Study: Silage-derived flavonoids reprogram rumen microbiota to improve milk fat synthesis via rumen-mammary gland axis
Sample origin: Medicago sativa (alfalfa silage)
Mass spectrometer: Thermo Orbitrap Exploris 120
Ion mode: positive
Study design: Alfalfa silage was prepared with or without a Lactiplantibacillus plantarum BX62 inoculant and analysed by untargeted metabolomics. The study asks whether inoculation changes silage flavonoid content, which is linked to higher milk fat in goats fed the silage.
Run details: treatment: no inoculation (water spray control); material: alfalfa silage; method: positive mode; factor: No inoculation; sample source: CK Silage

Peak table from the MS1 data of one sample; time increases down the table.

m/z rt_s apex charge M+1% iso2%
327.2888 308 1.7e7 1 18 -
680.5306 308 1.6e7 1 43 11
607.2906 308 9.8e8 1 42 9
549.2493 308 1.2e7 1 41 -
282.2785 309 2.4e9 1 20 2
563.5505 309 4.8e8 1 41 8
608.4725 309 4.4e7 1 35 -
265.2523 309 4.2e7 - - -
613.4279 309 4.0e7 1 34 8
636.5041 309 2.4e7 1 39 9
591.4454 309 1.3e7 1 33 8
247.2417 309 1.1e7 1 22 -
876.6610 309 1.3e7 1 51 18
392.3157 310 5.5e7 1 26 3
569.4018 310 2.9e7 1 35 7
564.4469 310 2.7e7 1 33 -
592.4779 310 2.0e7 1 44 9
653.2965 310 1.8e7 1 38 11
654.1888 310 1.3e7 1 37 49
547.4199 310 1.1e7 1 40 -
311.2942 310 2.4e7 1 21 -
832.6350 310 2.0e7 1 45 13
84.0806 311 9.8e7 1 6 -
533.2546 311 1.7e7 - - -
535.2693 311 3.9e9 1 37 7
788.6087 311 3.1e7 1 41 10
534.2612 311 1.2e7 - - -
793.5637 311 1.1e7 1 37 11
1069.5328 312 8.4e7 1 77 28
744.5824 312 2.9e7 1 47 12
749.5380 312 1.1e7 1 38 10
1155.5696 313 2.3e7 1 76 33
700.5566 314 3.1e7 1 47 11
621.3065 314 1.1e9 1 42 9
656.5305 315 2.8e7 1 40 10
426.3002 316 2.7e7 1 28 4
612.5047 316 2.4e7 1 34 7
84.0806 317 6.3e7 - - -
567.4196 317 1.8e7 - - -
683.3228 317 1.3e7 1 47 11
551.4242 317 1.7e8 1 42 10
568.4269 317 1.4e8 1 44 10
568.4746 317 2.0e7 1 33 6
550.4159 317 1.4e7 - - -
635.3228 318 3.2e7 1 41 9
443.2944 318 1.2e7 1 36 6
549.2854 319 6.4e8 1 39 8
789.4217 319 1.1e7 1 52 -
552.4819 319 1.1e7 1 32 5
394.3314 319 2.9e7 1 26 4
524.4520 319 1.6e7 1 30 5
654.5151 319 1.1e7 1 47 -
697.3382 320 4.9e7 1 46 12
610.4896 320 1.2e7 1 35 -
328.3209 320 1.1e7 1 24 -
480.4258 321 1.2e7 1 28 -
508.4572 321 1.1e7 1 31 -
593.2760 321 6.6e7 1 37 8
665.2972 321 2.6e7 1 41 10
284.2944 321 1.1e9 1 19 2
427.3571 321 3.1e7 1 33 -
567.5825 322 8.3e7 1 39 9
661.3387 322 1.8e7 1 48 -
310.3104 322 6.7e7 1 20 2
391.2844 322 3.3e7 1 26 -
419.3732 322 1.6e7 1 24 -
593.5981 322 1.2e7 1 42 -
649.3386 322 3.4e7 1 45 10
691.3853 322 1.1e7 1 46 13
596.1833 323 2.6e7 - - -
595.1766 323 2.2e7 - - -
598.1818 323 1.2e7 1 31 5
563.3010 324 1.6e9 1 39 8
336.3260 324 1.9e7 1 26 -
568.4268 325 6.1e7 1 40 9
567.4197 325 1.7e7 - - -
687.4959 325 1.4e7 - - -
551.4246 326 4.9e7 1 43 9
675.3542 326 2.3e7 1 44 12
550.4167 326 1.1e7 - - -
663.3543 327 4.2e7 1 46 11
370.3316 328 1.9e7 1 24 3
96.8424 329 1.5e7 - - -
577.3175 330 1.8e7 1 41 10
639.3332 330 3.2e7 1 45 12
677.3704 332 1.3e7 1 53 11
96.9537 334 2.7e7 - - -
84.0807 334 5.0e7 - - -
871.5725 336 1.3e9 1 61 20
96.8425 336 5.4e7 - - -
338.3416 336 3.7e8 1 24 3
96.9538 336 3.4e7 - - -
97.0653 336 1.1e7 - - -
675.6764 337 2.3e7 1 51 13
617.3490 340 2.8e7 1 43 9
536.4376 340 1.6e7 1 44 10
84.0807 340 5.0e7 - - -
429.3729 341 3.9e7 1 45 9
605.3489 341 2.9e7 1 41 9
445.3678 342 2.7e7 1 32 5
